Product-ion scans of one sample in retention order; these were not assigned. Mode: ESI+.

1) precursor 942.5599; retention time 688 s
STRONG, > 15 %: 226.951	158.964. WEAK, ≤ 15 %: 671.611	670.610	670.567	494.293	294.936	227.957.

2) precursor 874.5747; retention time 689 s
STRONG, > 15 %: 670.603	226.951	158.963. WEAK, ≤ 15 %: 806.561	672.616	671.608	670.444	268.918	227.945	227.870	226.896	160.967	158.905	146.983.

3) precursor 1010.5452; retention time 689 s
STRONG, > 15 %: 226.950	158.964. WEAK, ≤ 15 %: 672.614	671.612	670.603	362.920	294.937	270.983	228.959	227.951.

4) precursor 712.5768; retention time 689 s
STRONG, > 15 %: 646.593	645.598	644.593	510.277. WEAK, ≤ 15 %: 647.616	646.252	646.174	644.412	512.291	511.274	510.200	510.098	226.948	146.971.

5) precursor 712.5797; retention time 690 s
STRONG, > 15 %: 645.597	644.598	510.281. WEAK, ≤ 15 %: 646.602	646.534	646.253	645.472	644.450	511.282	511.236	510.195	508.242	343.222	226.954.

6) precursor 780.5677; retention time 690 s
STRONG, > 15 %: 645.598	644.594	510.284. WEAK, ≤ 15 %: 780.562	647.596	647.259	646.600	646.260	645.438	597.486	511.275	158.969	146.985.

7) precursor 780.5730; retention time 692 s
STRONG, > 15 %: 646.594	645.599	644.592. WEAK, ≤ 15 %: 646.248	644.402	597.475	511.272	510.284	226.959	146.984.

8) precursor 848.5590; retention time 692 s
STRONG, > 15 %: 645.591	644.591	510.282	226.952	158.966. WEAK, ≤ 15 %: 782.552	780.553	646.535	646.249	511.282	510.145	227.956	159.966	146.985.

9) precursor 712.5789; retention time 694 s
STRONG, > 15 %: 645.594	644.592. WEAK, ≤ 15 %: 647.604	646.601	511.279	510.276.

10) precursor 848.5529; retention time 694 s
STRONG, > 15 %: 644.587	510.281	226.951	158.963. WEAK, ≤ 15 %: 845.523	646.544	646.234	645.597	645.546	644.404	511.294	510.193	228.954	146.979.

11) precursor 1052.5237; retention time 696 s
STRONG, > 15 %: 226.950	158.962. WEAK, ≤ 15 %: 780.554	646.234	644.607	644.534	430.909	364.935	362.917	294.934	227.953.

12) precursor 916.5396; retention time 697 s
STRONG, > 15 %: 644.594	226.950	158.964. WEAK, ≤ 15 %: 646.607	646.256	645.597	645.529	644.518	510.271	294.940	294.897	227.950.

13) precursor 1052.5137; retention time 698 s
STRONG, > 15 %: 362.924	226.951. WEAK, ≤ 15 %: 780.540	646.258	644.589	510.278	494.286	430.915	294.940	227.958	158.963	158.933.

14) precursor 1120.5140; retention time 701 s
STRONG, > 15 %: 362.926	226.952. WEAK, ≤ 15 %: 780.545	646.261	511.285	498.902	472.309	430.918	430.866	294.947	294.915	270.986	228.946	158.963.

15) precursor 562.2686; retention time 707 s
STRONG, > 15 %: 495.283	494.280. WEAK, ≤ 15 %: 560.509	559.495	559.371	496.306	496.266	494.161	278.277	226.954	184.975	176.067	158.966	157.085.

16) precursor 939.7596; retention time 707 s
STRONG, > 15 %: 939.755	226.949	158.966. WEAK, ≤ 15 %: 747.459	670.607	530.933	510.271	494.288	488.287	461.186	430.908	362.923	294.934	270.980.

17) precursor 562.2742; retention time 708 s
STRONG, > 15 %: 495.277	494.279	226.949. WEAK, ≤ 15 %: 560.498	559.497	496.272	351.213	270.977	222.892	176.064	135.005.

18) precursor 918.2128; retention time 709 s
STRONG, > 15 %: 646.269	646.236	510.272	226.952	158.964. WEAK, ≤ 15 %: 916.653	781.568	647.222	645.598	644.611	511.273	294.945	227.958	226.914.

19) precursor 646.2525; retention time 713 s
STRONG, > 15 %: 644.591	511.281	510.281. WEAK, ≤ 15 %: 644.509	512.291	508.258	494.290	265.279	265.237	264.264	262.255	226.950	158.965	121.072.

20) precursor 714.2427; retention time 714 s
STRONG, > 15 %: 646.265	644.574	511.289	510.283. WEAK, ≤ 15 %: 712.440	648.562	647.269	645.606	512.266	510.148	494.295	494.256	226.950	158.963.

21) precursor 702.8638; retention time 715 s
STRONG, > 15 %: 226.950	184.071	158.964. WEAK, ≤ 15 %: 700.647	700.565	495.286	495.229	431.929	430.911	362.917	317.214	294.921	227.947	226.879.

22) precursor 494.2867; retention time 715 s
STRONG, > 15 %: 494.286. WEAK, ≤ 15 %: 289.900	176.067.

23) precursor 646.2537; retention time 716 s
STRONG, > 15 %: 644.586	511.277	510.273. WEAK, ≤ 15 %: 579.202	512.278	494.280	281.274	264.262	262.249	252.279	226.951	158.964.

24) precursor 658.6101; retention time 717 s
STRONG, > 15 %: 658.605. WEAK, ≤ 15 %: 494.290	427.271	414.894	317.906	314.970	270.976	261.119	252.971	226.943	213.023	158.959.

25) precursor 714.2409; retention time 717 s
STRONG, > 15 %: 646.254	511.280	510.279. WEAK, ≤ 15 %: 648.273	647.262	646.596	644.572	512.281	511.335	511.223	510.187	510.106	176.062	135.005.

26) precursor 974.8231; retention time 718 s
STRONG, > 15 %: 430.911	362.929	294.935	226.953. WEAK, ≤ 15 %: 566.886	510.291	494.296	431.919	430.862	329.240	270.989	227.951	226.892	158.961.

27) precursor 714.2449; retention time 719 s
STRONG, > 15 %: 511.283	510.283. WEAK, ≤ 15 %: 647.252	646.615	646.244	644.589	572.887	511.206	510.181	509.276	314.013	307.222	226.945	158.970.

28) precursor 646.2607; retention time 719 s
STRONG, > 15 %: 511.275	510.283. WEAK, ≤ 15 %: 646.256	644.584	644.502	512.278	510.117	304.965	294.930	264.276	262.252	227.958	226.951	158.968.

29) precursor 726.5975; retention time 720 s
STRONG, > 15 %: 666.469	659.614	658.614	542.492. WEAK, ≤ 15 %: 686.442	685.438	667.520	660.638	658.513	543.504	543.466	216.920	158.969	146.987.

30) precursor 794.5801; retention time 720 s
STRONG, > 15 %: 666.478	659.618	658.610	542.506. WEAK, ≤ 15 %: 725.554	667.500	660.619	660.569	543.512	510.283	226.925	184.075	158.958	146.982.

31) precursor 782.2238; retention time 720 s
STRONG, > 15 %: 646.623	511.278	510.282	226.955	158.962	146.979. WEAK, ≤ 15 %: 780.553	780.448	646.275	646.242	597.491	362.933	243.946	184.074.

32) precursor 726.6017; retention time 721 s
STRONG, > 15 %: 659.612	658.609	542.490	226.954. WEAK, ≤ 15 %: 685.419	666.476	666.411	660.622	659.532	543.495	542.429	314.993	146.982	134.999.

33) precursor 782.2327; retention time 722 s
STRONG, > 15 %: 646.609	597.493	511.283	510.282	226.953. WEAK, ≤ 15 %: 780.550	647.571	647.254	646.256	598.490	575.507	510.209	184.072	146.986.

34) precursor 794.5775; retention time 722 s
STRONG, > 15 %: 666.488	659.604	658.610	542.498	146.987. WEAK, ≤ 15 %: 725.564	667.482	666.454	661.553	660.597	659.497	226.953	158.968	158.952.

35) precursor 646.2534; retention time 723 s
STRONG, > 15 %: 511.282	510.280. WEAK, ≤ 15 %: 644.589	512.296	510.193	508.999	494.292	373.216	284.276	264.253	226.922	158.959.

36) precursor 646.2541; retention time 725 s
STRONG, > 15 %: 511.284	510.279. WEAK, ≤ 15 %: 646.247	644.598	512.279	511.208	510.158	494.289	266.287	264.277	226.945	187.995	158.966	135.005.

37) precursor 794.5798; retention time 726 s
STRONG, > 15 %: 666.475	659.614	658.608	542.492. WEAK, ≤ 15 %: 726.552	725.558	667.492	660.617	658.466	543.492	226.958	184.076	158.951	146.980.

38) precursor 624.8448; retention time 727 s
STRONG, > 15 %: 623.031	622.033	540.004	510.267	226.951	216.921	158.963. WEAK, ≤ 15 %: 621.922	606.610	511.287	455.973	284.294	266.284	200.956.

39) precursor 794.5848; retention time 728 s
STRONG, > 15 %: 726.566	725.560	667.492	666.484	659.617	658.609	543.495	542.483	226.951	184.077	146.983. WEAK, ≤ 15 %: 666.418	660.623	216.928.

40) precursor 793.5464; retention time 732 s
STRONG, > 15 %: 726.565	725.558	667.484	666.484	658.611	543.493	542.488	184.072	146.982. WEAK, ≤ 15 %: 727.550	725.465	668.496	666.368	226.951.

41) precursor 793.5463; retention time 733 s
STRONG, > 15 %: 726.566	725.559	667.490	666.481	658.613	543.496	542.487	226.953	184.075	158.965	146.981. WEAK, ≤ 15 %: 726.500	668.482	200.952.

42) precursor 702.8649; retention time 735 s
STRONG, > 15 %: 362.925	226.952	184.073. WEAK, ≤ 15 %: 430.911	294.940	227.954	185.076	158.965.

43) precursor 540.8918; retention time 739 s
STRONG, > 15 %: 484.257	226.952	200.952. WEAK, ≤ 15 %: 502.246	485.264	484.213	483.252	413.260	395.250	200.901	158.963	147.994	146.984	104.109.

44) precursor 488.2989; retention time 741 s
STRONG, > 15 %: 470.271	431.274	414.264	413.255	412.281	327.228	249.115	226.948	203.048	200.938	184.073	98.022.

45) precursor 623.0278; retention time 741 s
STRONG, > 15 %: 623.025	558.000	540.004	477.985	475.994	455.982	415.976	393.967. WEAK, ≤ 15 %: 541.015	475.948	457.975	413.974	329.960	289.949.

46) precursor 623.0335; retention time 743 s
STRONG, > 15 %: 623.029	558.015	540.005	477.988	475.991	455.982	413.977	393.974	331.958. WEAK, ≤ 15 %: 540.987	457.982	415.974	351.961	274.933.

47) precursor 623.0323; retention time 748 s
STRONG, > 15 %: 623.029	558.019	540.008	477.993	475.995	455.988	413.969	393.971. WEAK, ≤ 15 %: 541.010	415.966	331.955	292.923	289.942	274.936.

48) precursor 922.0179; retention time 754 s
STRONG, > 15 %: 922.014	301.143. WEAK, ≤ 15 %: 789.984	623.037	622.047.

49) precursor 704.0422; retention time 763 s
STRONG, > 15 %: 645.014	644.008	184.075. WEAK, ≤ 15 %: 646.008	643.902	643.862	582.018	526.841	497.194	353.179	333.137	185.073.

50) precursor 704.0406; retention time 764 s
STRONG, > 15 %: 645.011	644.011	184.072. WEAK, ≤ 15 %: 645.997	644.933	549.149	539.059	241.066	147.120.

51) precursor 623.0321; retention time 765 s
STRONG, > 15 %: 623.031	558.014	540.008	477.990	475.993	455.988	415.971	413.974	393.972. WEAK, ≤ 15 %: 541.004	457.981	351.957	331.953	269.941.

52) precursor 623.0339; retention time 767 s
STRONG, > 15 %: 623.031	558.017	540.006	477.989	475.994	455.985	413.976	393.970. WEAK, ≤ 15 %: 541.011	457.980	415.973	351.961	331.955	289.943.

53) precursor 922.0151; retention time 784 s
STRONG, > 15 %: 922.014. WEAK, ≤ 15 %: 789.969	684.726	643.981	506.722	317.942	301.127.

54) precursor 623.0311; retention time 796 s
STRONG, > 15 %: 623.033	558.015	540.006	477.989	475.993	455.986	393.971. WEAK, ≤ 15 %: 541.008	457.987	415.975	413.979	351.959	331.953	289.943.

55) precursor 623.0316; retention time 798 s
STRONG, > 15 %: 623.033	558.017	540.006	477.988	475.994	455.986	393.970. WEAK, ≤ 15 %: 541.009	457.986	415.973	413.976	351.957	331.954	289.944.

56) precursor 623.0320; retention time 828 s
STRONG, > 15 %: 623.031	558.017	540.006	477.989	475.992	455.984	415.972	393.970. WEAK, ≤ 15 %: 541.011	457.985	413.974	351.960	331.951	289.941.

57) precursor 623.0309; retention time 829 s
STRONG, > 15 %: 623.031	558.017	540.005	477.989	475.993	455.986	413.976	393.972. WEAK, ≤ 15 %: 541.008	457.988	415.973	351.959	331.952	289.944.

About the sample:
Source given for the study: animalia
Acquired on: maXis
Preparation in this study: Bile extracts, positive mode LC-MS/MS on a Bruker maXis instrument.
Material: bile
Method: positive mode LC-MS/MS, maXis
Data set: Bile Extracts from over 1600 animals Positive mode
